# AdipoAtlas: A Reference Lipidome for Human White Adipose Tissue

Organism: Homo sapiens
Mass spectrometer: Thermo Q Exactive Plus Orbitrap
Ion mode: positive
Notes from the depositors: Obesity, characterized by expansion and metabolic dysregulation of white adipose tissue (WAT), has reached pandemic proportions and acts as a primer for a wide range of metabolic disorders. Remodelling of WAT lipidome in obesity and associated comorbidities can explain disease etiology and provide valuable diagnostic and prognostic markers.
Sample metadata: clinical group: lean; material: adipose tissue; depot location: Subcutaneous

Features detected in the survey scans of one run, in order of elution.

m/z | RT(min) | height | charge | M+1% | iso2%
403.232 | 5.16 | 3.0e6 | 1 | 25 | -
468.389 | 5.16 | 7.5e5 | - | - | -
425.214 | 5.17 | 2.0e6 | 1 | 23 | 3
441.188 | 5.17 | 5.0e5 | 1 | 24 | -
329.159 | 5.17 | 5.4e5 | - | - | -
542.322 | 5.19 | 1.2e6 | 1 | 27 | -
298.347 | 5.20 | 1.2e6 | 1 | 26 | -
214.084 | 5.20 | 7.4e5 | - | - | -
424.363 | 5.20 | 6.8e5 | - | - | -
522.346 | 5.20 | 5.7e5 | - | - | -
336.311 | 5.22 | 5.1e5 | - | - | -
482.324 | 5.23 | 1.5e6 | - | - | -
219.174 | 5.23 | 5.4e5 | 1 | 16 | -
146.980 | 5.23 | 4.1e6 | - | - | -
214.095 | 5.23 | 7.9e5 | - | - | -
380.337 | 5.25 | 5.5e5 | - | - | -
333.263 | 5.26 | 5.5e6 | - | - | -
377.290 | 5.26 | 2.7e6 | 1 | 21 | 3
355.245 | 5.26 | 1.3e6 | 1 | 20 | -
228.204 | 5.26 | 1.3e6 | - | - | -
634.452 | 5.26 | 6.0e5 | 1 | 36 | -
378.321 | 5.26 | 5.6e5 | 1 | 22 | -
380.241 | 5.26 | 5.0e5 | 1 | 22 | -
358.259 | 5.28 | 6.8e5 | 1 | 27 | -
334.267 | 5.29 | 9.5e5 | 1 | 9 | -
590.426 | 5.29 | 6.5e5 | - | - | -
306.264 | 5.29 | 2.6e6 | 1 | 18 | -
327.193 | 5.32 | 6.7e5 | - | - | -
324.253 | 5.34 | 9.2e5 | 1 | 23 | -
275.258 | 5.34 | 5.5e5 | - | - | -
546.400 | 5.35 | 6.7e5 | 1 | 37 | -
502.374 | 5.35 | 6.3e5 | 1 | 30 | -
228.232 | 5.35 | 5.8e5 | - | - | -
272.258 | 5.37 | 9.9e5 | 1 | 19 | -
214.084 | 5.40 | 6.9e5 | - | - | -
458.347 | 5.42 | 8.8e5 | 1 | 26 | -
414.321 | 5.42 | 1.2e6 | 1 | 25 | -
271.206 | 5.43 | 1.9e6 | 1 | 21 | -
261.242 | 5.43 | 1.9e6 | 1 | 17 | -
278.269 | 5.43 | 8.0e5 | - | - | -
597.727 | 5.44 | 6.5e5 | - | - | -
370.295 | 5.45 | 1.6e6 | - | - | -
330.337 | 5.46 | 6.4e5 | 1 | 20 | -
299.258 | 5.46 | 5.4e5 | - | - | -
100.076 | 5.48 | 5.4e6 | - | - | -
372.274 | 5.48 | 1.7e6 | 1 | 23 | -
326.269 | 5.48 | 1.0e6 | - | - | -
172.097 | 5.48 | 1.0e6 | 1 | 11 | -
583.052 | 5.48 | 9.7e5 | 1 | 22 | -
394.256 | 5.48 | 6.2e5 | 1 | 24 | -
598.061 | 5.48 | 6.0e5 | - | - | -
554.035 | 5.50 | 1.1e6 | - | - | -
583.386 | 5.51 | 8.2e5 | - | - | -
568.376 | 5.53 | 1.3e6 | 3 | 71 | -
539.360 | 5.53 | 1.0e6 | - | - | -
778.009 | 5.53 | 9.3e5 | 1 | 18 | -
278.248 | 5.53 | 5.9e5 | 1 | 19 | -
800.022 | 5.53 | 5.7e5 | - | - | -
214.084 | 5.54 | 7.4e5 | - | - | -
755.494 | 5.58 | 1.5e6 | 1 | 38 | -
553.701 | 5.58 | 1.3e6 | - | - | -
777.507 | 5.58 | 1.1e6 | 1 | 42 | -
554.370 | 5.58 | 6.5e5 | - | - | -
734.484 | 5.58 | 6.1e5 | - | - | -
799.521 | 5.58 | 5.7e5 | 1 | 40 | -
733.481 | 5.61 | 1.6e6 | 2 | 86 | -
755.996 | 5.61 | 1.1e6 | 1 | 17 | -
350.266 | 5.62 | 2.4e6 | 1 | 22 | -
539.025 | 5.62 | 1.2e6 | - | - | -
214.084 | 5.62 | 8.1e5 | - | - | -
310.274 | 5.63 | 2.4e6 | 1 | 20 | -
711.468 | 5.63 | 1.8e6 | 2 | 77 | -
524.350 | 5.63 | 9.7e5 | 3 | 81 | -
100.076 | 5.64 | 5.8e6 | - | - | -
284.331 | 5.64 | 2.0e6 | 1 | 21 | -
690.458 | 5.65 | 5.9e5 | 1 | 14 | -
598.416 | 5.65 | 5.0e5 | 1 | 31 | -
509.675 | 5.68 | 5.7e5 | - | - | -
689.455 | 5.68 | 1.8e6 | - | - | -
712.471 | 5.68 | 6.5e5 | - | - | -
668.445 | 5.68 | 6.0e5 | - | - | -
510.009 | 5.70 | 5.6e5 | - | - | -
554.390 | 5.72 | 8.5e5 | 1 | 29 | -
645.429 | 5.74 | 1.8e6 | 2 | 63 | -
667.442 | 5.74 | 1.8e6 | 2 | 71 | -
689.957 | 5.74 | 1.5e6 | - | - | -
601.403 | 5.74 | 1.1e6 | - | - | -
100.076 | 5.77 | 5.6e6 | - | - | -
579.892 | 5.77 | 5.3e5 | 2 | 45 | -
623.416 | 5.78 | 1.3e6 | 2 | 75 | -
228.232 | 5.79 | 1.4e6 | 1 | 17 | -
214.084 | 5.79 | 7.0e5 | - | - | -
314.269 | 5.79 | 5.3e5 | 1 | 21 | -
311.294 | 5.80 | 7.7e5 | - | - | -
304.300 | 5.81 | 1.5e6 | 1 | 26 | -
510.364 | 5.81 | 1.5e6 | 1 | 30 | 6
579.390 | 5.81 | 9.0e5 | - | - | -
104.107 | 5.82 | 1.5e6 | - | - | -
546.355 | 5.82 | 1.1e6 | 1 | 32 | -
601.905 | 5.82 | 7.6e5 | 2 | 42 | -
214.084 | 5.84 | 8.6e5 | - | - | -
300.353 | 5.85 | 7.7e5 | - | - | -
557.377 | 5.85 | 6.8e5 | 2 | 66 | -
518.322 | 5.86 | 8.8e5 | 1 | 30 | -
466.337 | 5.90 | 1.8e6 | 1 | 27 | 4
535.364 | 5.93 | 5.8e5 | 2 | 55 | -
114.092 | 5.96 | 1.1e6 | - | - | -
694.404 | 5.96 | 5.6e5 | - | - | -
526.431 | 5.96 | 5.0e5 | 1 | 30 | -
422.311 | 5.97 | 2.6e6 | - | - | -
314.305 | 5.97 | 9.0e5 | 1 | 21 | -
226.951 | 5.99 | 1.3e6 | - | - | -
423.314 | 6.00 | 6.2e5 | - | - | -
438.379 | 6.00 | 8.5e5 | 1 | 28 | -
650.378 | 6.01 | 8.6e5 | 1 | 36 | 9
394.353 | 6.01 | 8.2e5 | - | - | -
336.287 | 6.01 | 7.6e5 | 1 | 22 | -
482.405 | 6.01 | 5.9e5 | - | - | -
329.245 | 6.04 | 8.0e5 | 1 | 23 | -
289.252 | 6.06 | 1.3e6 | 1 | 24 | -
214.084 | 6.06 | 8.2e5 | - | - | -
228.232 | 6.07 | 1.1e6 | 1 | 19 | -
606.352 | 6.08 | 1.0e6 | 1 | 31 | 9
400.342 | 6.09 | 5.5e6 | 1 | 25 | -
146.980 | 6.09 | 4.3e6 | - | - | -
378.285 | 6.09 | 2.8e6 | 1 | 19 | -
306.300 | 6.09 | 1.2e6 | - | - | -
350.326 | 6.09 | 9.6e5 | - | - | -
600.468 | 6.09 | 5.6e5 | 1 | 42 | -
227.200 | 6.09 | 5.2e5 | 1 | 22 | -
562.326 | 6.12 | 9.8e5 | 1 | 28 | 8
214.084 | 6.12 | 7.5e5 | - | - | -
102.092 | 6.13 | 3.0e6 | - | - | -
402.358 | 6.14 | 1.7e6 | - | - | -
556.442 | 6.14 | 8.6e5 | - | - | -
254.248 | 6.15 | 5.1e5 | - | - | -
518.300 | 6.18 | 9.0e5 | 1 | 20 | -
551.381 | 6.18 | 8.3e5 | 1 | 28 | -
103.956 | 6.19 | 1.2e6 | - | - | -
275.258 | 6.19 | 6.4e5 | 1 | 24 | -
273.221 | 6.19 | 7.3e5 | 1 | 24 | -
308.258 | 6.20 | 5.4e5 | 1 | 24 | -
544.337 | 6.20 | 5.0e5 | - | - | -
512.416 | 6.21 | 1.3e6 | 1 | 33 | 7
523.359 | 6.21 | 1.1e6 | - | - | -
522.355 | 6.25 | 3.9e6 | - | - | -
570.385 | 6.25 | 7.4e5 | 2 | 59 | -
474.273 | 6.25 | 5.2e5 | - | - | -
184.073 | 6.25 | 8.5e5 | - | - | -
468.389 | 6.26 | 2.2e6 | 1 | 25 | 4
334.259 | 6.26 | 2.1e6 | 1 | 21 | -
214.084 | 6.26 | 7.7e5 | - | - | -
317.232 | 6.28 | 7.5e5 | - | - | -
333.300 | 6.28 | 5.2e5 | - | - | -
548.371 | 6.29 | 1.2e6 | 2 | 61 | -
289.274 | 6.30 | 1.5e6 | - | - | -
586.309 | 6.30 | 1.3e6 | - | - | -
534.295 | 6.31 | 1.1e6 | - | - | -
424.363 | 6.31 | 3.0e6 | - | - | -
526.358 | 6.31 | 1.6e6 | 2 | 64 | -
184.073 | 6.31 | 7.7e5 | - | - | -
118.065 | 6.33 | 2.0e6 | - | - | -
330.300 | 6.35 | 3.3e6 | 1 | 20 | -
425.366 | 6.35 | 7.6e5 | - | - | -
305.247 | 6.35 | 6.3e5 | - | - | -
352.282 | 6.36 | 2.4e6 | 1 | 18 | -
504.345 | 6.36 | 2.4e6 | 2 | 61 | -
146.980 | 6.37 | 4.0e6 | - | - | -
363.310 | 6.37 | 1.2e6 | 1 | 28 | -
423.246 | 6.37 | 6.3e5 | 1 | 25 | -
344.279 | 6.37 | 5.2e5 | 1 | 26 | -
380.337 | 6.38 | 4.1e6 | 1 | 21 | 2
214.084 | 6.38 | 8.8e5 | - | - | -
324.290 | 6.39 | 5.3e5 | - | - | -
528.374 | 6.40 | 5.9e5 | - | - | -
482.332 | 6.41 | 2.7e6 | 2 | 50 | -
376.318 | 6.42 | 7.1e5 | 1 | 20 | -
336.311 | 6.43 | 4.8e6 | 1 | 18 | 2
319.284 | 6.43 | 2.6e6 | 1 | 20 | -
506.361 | 6.43 | 8.3e5 | 2 | 55 | -
460.319 | 6.44 | 2.7e6 | 2 | 49 | -
336.326 | 6.44 | 1.4e6 | - | - | -
214.095 | 6.44 | 8.4e5 | - | - | -
379.238 | 6.44 | 1.0e6 | 1 | 28 | -
214.084 | 6.45 | 7.9e5 | - | - | -
858.578 | 6.47 | 7.3e5 | 1 | 55 | 13
484.850 | 6.47 | 6.9e5 | - | - | -
297.240 | 6.47 | 5.1e5 | 1 | 17 | -
259.206 | 6.48 | 5.8e5 | - | - | -
292.284 | 6.49 | 3.1e6 | 1 | 18 | -
146.980 | 6.50 | 4.0e6 | - | - | -
438.306 | 6.50 | 1.6e6 | 2 | 53 | -
484.348 | 6.50 | 1.3e6 | 1 | 20 | -
214.084 | 6.50 | 8.2e5 | - | - | -
462.335 | 6.51 | 1.6e6 | - | - | -
814.551 | 6.51 | 1.1e6 | 1 | 39 | -
439.303 | 6.51 | 6.5e5 | 1 | 32 | -
462.836 | 6.53 | 7.9e5 | 2 | 35 | -
416.293 | 6.53 | 6.4e5 | - | - | -
770.525 | 6.56 | 1.1e6 | - | - | -
358.295 | 6.56 | 9.9e5 | 1 | 20 | -
528.393 | 6.57 | 3.1e6 | - | - | -
567.355 | 6.57 | 8.8e5 | 1 | 34 | 9
327.253 | 6.57 | 6.5e5 | 1 | 25 | -
146.980 | 6.57 | 4.1e6 | - | - | -
440.321 | 6.57 | 1.7e6 | 2 | 52 | -
619.368 | 6.57 | 1.0e6 | 1 | 31 | -
367.245 | 6.58 | 1.1e6 | 1 | 21 | -
544.337 | 6.59 | 3.3e6 | 1 | 28 | 5
531.274 | 6.59 | 1.6e6 | - | - | -
548.300 | 6.59 | 1.4e6 | 1 | 33 | 8
726.499 | 6.59 | 1.1e6 | 1 | 38 | 11
818.583 | 6.59 | 8.7e5 | - | - | -
418.308 | 6.61 | 1.0e6 | 1 | 11 | -
216.085 | 6.63 | 5.7e6 | - | - | -
532.277 | 6.63 | 6.6e5 | 1 | 23 | -
612.324 | 6.63 | 5.8e5 | 1 | 24 | -
146.980 | 6.64 | 3.6e6 | - | - | -
682.473 | 6.64 | 6.9e5 | 1 | 45 | -
487.352 | 6.64 | 5.9e5 | - | - | -
774.557 | 6.66 | 1.1e6 | 1 | 42 | 13
105.954 | 6.66 | 6.4e5 | - | - | -
287.237 | 6.68 | 1.9e6 | - | - | -
366.264 | 6.68 | 1.5e6 | 1 | 22 | -
374.303 | 6.69 | 7.9e5 | - | - | -
349.237 | 6.70 | 2.9e6 | 1 | 22 | 3
352.321 | 6.70 | 2.0e6 | 1 | 25 | -
638.447 | 6.70 | 5.4e5 | 1 | 34 | -
364.282 | 6.71 | 1.8e6 | 1 | 20 | -
730.531 | 6.71 | 1.7e6 | 1 | 35 | 10
324.290 | 6.71 | 1.6e6 | 1 | 22 | -
371.219 | 6.71 | 1.0e6 | 1 | 26 | -
214.084 | 6.74 | 8.9e5 | - | - | -
302.245 | 6.75 | 5.6e5 | 1 | 19 | -
102.092 | 6.76 | 3.2e6 | - | - | -
686.504 | 6.76 | 1.7e6 | 1 | 37 | 9
568.405 | 6.77 | 5.1e5 | 1 | 45 | -
351.250 | 6.80 | 1.5e6 | 1 | 24 | -
642.478 | 6.84 | 1.5e6 | 1 | 34 | 11
103.956 | 6.84 | 1.2e6 | - | - | -
214.095 | 6.84 | 7.3e5 | - | - | -
214.084 | 6.86 | 9.5e5 | - | - | -
480.353 | 6.89 | 8.2e5 | - | - | -
598.452 | 6.90 | 1.9e6 | 1 | 32 | 6
436.327 | 6.95 | 6.6e5 | 1 | 28 | -
171.138 | 6.95 | 2.5e6 | 1 | 12 | -
554.426 | 6.95 | 2.5e6 | 1 | 32 | -
403.305 | 6.95 | 1.2e6 | - | - | -
214.084 | 6.98 | 8.3e5 | - | - | -
510.400 | 7.02 | 3.2e6 | 1 | 30 | -
350.303 | 7.03 | 7.0e5 | - | - | -
401.266 | 7.04 | 1.4e6 | 1 | 25 | -
424.263 | 7.05 | 1.0e6 | 1 | 34 | -
328.321 | 7.05 | 7.3e5 | 1 | 22 | -
285.221 | 7.05 | 5.2e5 | 1 | 25 | -
480.345 | 7.08 | 2.6e6 | 1 | 26 | 5
466.374 | 7.09 | 4.1e6 | 1 | 28 | 5
563.379 | 7.09 | 5.3e5 | - | - | -
100.076 | 7.10 | 5.6e6 | - | - | -
380.277 | 7.11 | 5.6e5 | 1 | 26 | -
340.285 | 7.13 | 5.4e5 | 1 | 20 | -
578.054 | 7.15 | 5.2e5 | - | - | -
548.370 | 7.15 | 6.7e5 | 1 | 24 | -
422.347 | 7.16 | 5.1e6 | 1 | 23 | 4
405.321 | 7.16 | 8.0e5 | - | - | -
214.084 | 7.17 | 9.3e5 | - | - | -
440.410 | 7.19 | 2.1e6 | 1 | 27 | -
563.045 | 7.19 | 6.7e5 | - | - | -
577.720 | 7.20 | 5.1e5 | - | - | -
769.510 | 7.21 | 5.7e5 | 2 | 86 | -
401.341 | 7.22 | 6.9e5 | 1 | 33 | -
548.704 | 7.22 | 5.0e5 | 3 | 61 | -
383.277 | 7.24 | 5.7e5 | - | - | -
378.321 | 7.25 | 5.5e6 | 1 | 21 | 2
361.295 | 7.25 | 1.7e6 | 1 | 23 | -
747.497 | 7.25 | 7.0e5 | 2 | 84 | -
255.232 | 7.27 | 1.7e6 | 1 | 19 | -
703.471 | 7.30 | 8.0e5 | - | - | -
377.266 | 7.31 | 2.4e6 | 1 | 25 | -
393.240 | 7.31 | 6.0e5 | - | - | -
372.311 | 7.31 | 5.5e5 | 1 | 23 | -
339.251 | 7.33 | 2.9e6 | 1 | 19 | -
317.269 | 7.33 | 2.7e6 | 1 | 20 | -
334.295 | 7.33 | 1.5e6 | 1 | 22 | -
506.361 | 7.33 | 6.5e5 | 1 | 34 | -
438.379 | 7.33 | 5.8e5 | 1 | 27 | -
485.360 | 7.33 | 5.7e5 | - | - | -
270.279 | 7.34 | 1.5e6 | 1 | 16 | -
482.360 | 7.34 | 1.0e6 | - | - | -
725.484 | 7.34 | 8.4e5 | 2 | 69 | -
400.306 | 7.37 | 7.9e5 | 1 | 27 | -
214.084 | 7.39 | 7.9e5 | - | - | -
703.973 | 7.40 | 6.4e5 | - | - | -
679.418 | 7.42 | 4.6e6 | 1 | 44 | 11
695.392 | 7.42 | 4.0e6 | 1 | 41 | 7
674.462 | 7.42 | 3.9e6 | 1 | 42 | 11
466.425 | 7.42 | 7.7e5 | 1 | 31 | -
637.432 | 7.42 | 5.9e5 | 2 | 76 | -
659.445 | 7.43 | 6.5e5 | 2 | 82 | -
681.458 | 7.44 | 8.3e5 | 2 | 74 | -
358.368 | 7.44 | 5.5e5 | - | - | -
100.076 | 7.45 | 5.9e6 | - | - | -
141.000 | 7.49 | 3.2e6 | - | - | -
214.095 | 7.50 | 8.2e5 | - | - | -
738.492 | 7.51 | 5.1e5 | - | - | -
508.376 | 7.52 | 6.3e5 | - | - | -
300.290 | 7.55 | 2.7e6 | 1 | 20 | -
322.271 | 7.55 | 9.5e5 | - | - | -
289.274 | 7.55 | 8.2e5 | - | - | -
306.300 | 7.55 | 5.6e5 | - | - | -
214.084 | 7.57 | 8.4e5 | - | - | -
288.922 | 7.58 | 1.4e6 | - | - | -
269.226 | 7.59 | 1.3e6 | - | - | -
538.395 | 7.59 | 5.1e5 | 1 | 31 | -
214.085 | 7.61 | 6.9e5 | - | - | -
226.951 | 7.62 | 1.6e6 | - | - | -
100.076 | 7.63 | 6.0e6 | - | - | -
216.923 | 7.64 | 5.7e5 | - | - | -
146.980 | 7.66 | 4.5e6 | - | - | -
103.956 | 7.66 | 1.3e6 | - | - | -
159.011 | 7.66 | 8.0e5 | 1 | 9 | -
125.986 | 7.69 | 1.3e6 | - | - | -
494.369 | 7.70 | 8.0e5 | - | - | -
214.084 | 7.73 | 7.2e5 | - | - | -
149.023 | 7.78 | 1.3e6 | - | - | -
450.342 | 7.85 | 1.1e6 | 1 | 25 | -
214.084 | 7.88 | 9.0e5 | - | - | -
348.287 | 7.88 | 6.3e5 | - | - | -
326.305 | 7.89 | 1.8e6 | 1 | 25 | -
214.095 | 7.91 | 8.4e5 | 1 | 9 | -
376.318 | 7.93 | 8.2e5 | - | - | -
382.293 | 7.93 | 5.8e5 | 1 | 19 | -
360.311 | 7.93 | 5.3e5 | 1 | 21 | -
584.400 | 7.93 | 5.2e5 | 2 | 59 | -
562.387 | 7.95 | 6.3e5 | 2 | 61 | -
214.085 | 7.98 | 9.3e5 | - | - | -
141.000 | 7.98 | 3.3e6 | - | - | -
103.956 | 7.98 | 1.4e6 | - | - | -
121.966 | 7.98 | 7.4e5 | - | - | -
214.084 | 7.99 | 1.2e6 | - | - | -
406.316 | 8.01 | 1.0e6 | - | - | -
540.876 | 8.01 | 5.9e5 | 2 | 33 | -
722.431 | 8.02 | 6.2e5 | - | - | -
149.023 | 8.03 | 1.3e6 | - | - | -
540.374 | 8.04 | 9.7e5 | 1 | 20 | -
361.166 | 8.04 | 5.8e5 | 1 | 18 | -
716.473 | 8.04 | 2.4e6 | 1 | 48 | 13
118.065 | 8.04 | 2.1e6 | - | - | -
721.428 | 8.04 | 1.5e6 | - | - | -
336.326 | 8.04 | 7.2e5 | 1 | 25 | -
354.336 | 8.08 | 1.5e6 | 1 | 25 | 4
518.361 | 8.08 | 1.2e6 | 2 | 55 | -
524.371 | 8.10 | 3.1e6 | - | - | -
428.373 | 8.10 | 1.3e6 | 1 | 26 | -
737.402 | 8.10 | 8.4e5 | 1 | 44 | -
214.095 | 8.11 | 8.5e5 | - | - | -
430.389 | 8.13 | 1.4e6 | 1 | 27 | -
525.374 | 8.13 | 7.5e5 | 1 | 19 | -
496.348 | 8.15 | 1.2e6 | 2 | 55 | -
540.447 | 8.16 | 6.0e5 | 1 | 32 | -
146.980 | 8.17 | 4.5e6 | - | - | -
214.085 | 8.18 | 7.0e5 | - | - | -
474.335 | 8.19 | 1.3e6 | 2 | 54 | -
410.267 | 8.19 | 7.3e5 | 1 | 26 | -
354.300 | 8.20 | 5.2e6 | 1 | 22 | -
102.092 | 8.20 | 3.6e6 | - | - | -
504.441 | 8.20 | 2.3e6 | 1 | 31 | 6
553.382 | 8.20 | 5.4e5 | - | - | -
114.092 | 8.21 | 1.2e6 | - | - | -
498.364 | 8.22 | 6.3e5 | 2 | 51 | -
362.290 | 8.23 | 8.3e5 | 1 | 29 | -
476.350 | 8.25 | 7.6e5 | 2 | 49 | -
496.421 | 8.26 | 9.7e5 | 1 | 28 | -
452.322 | 8.26 | 9.2e5 | 2 | 43 | -
531.369 | 8.26 | 6.1e5 | 2 | 68 | -
214.084 | 8.27 | 8.6e5 | - | - | -
304.261 | 8.27 | 5.6e5 | 1 | 17 | -
349.211 | 8.27 | 5.5e5 | 1 | 23 | -
509.356 | 8.29 | 8.2e5 | 2 | 54 | -
223.096 | 8.29 | 6.4e5 | - | - | -
214.095 | 8.33 | 8.7e5 | - | - | -
487.343 | 8.33 | 7.4e5 | 1 | 17 | -
454.337 | 8.34 | 7.3e5 | 2 | 57 | -
452.394 | 8.35 | 1.1e6 | 1 | 24 | -
355.284 | 8.37 | 6.0e5 | - | - | -
288.922 | 8.40 | 1.4e6 | - | - | -
146.980 | 8.41 | 4.3e6 | - | - | -
220.934 | 8.41 | 9.6e5 | - | - | -
159.011 | 8.41 | 8.2e5 | - | - | -
395.277 | 8.42 | 1.5e6 | 1 | 23 | 4
226.951 | 8.43 | 1.8e6 | 1 | 4 | -
214.084 | 8.45 | 9.0e5 | - | - | -
100.076 | 8.47 | 5.8e6 | - | - | -
408.368 | 8.47 | 1.4e6 | - | - | -
146.980 | 8.49 | 4.5e6 | - | - | -
103.956 | 8.50 | 1.4e6 | - | - | -
177.055 | 8.50 | 1.2e6 | - | - | -
223.096 | 8.51 | 5.8e5 | - | - | -
214.084 | 8.52 | 1.0e6 | - | - | -
214.095 | 8.52 | 9.3e5 | 1 | 10 | -
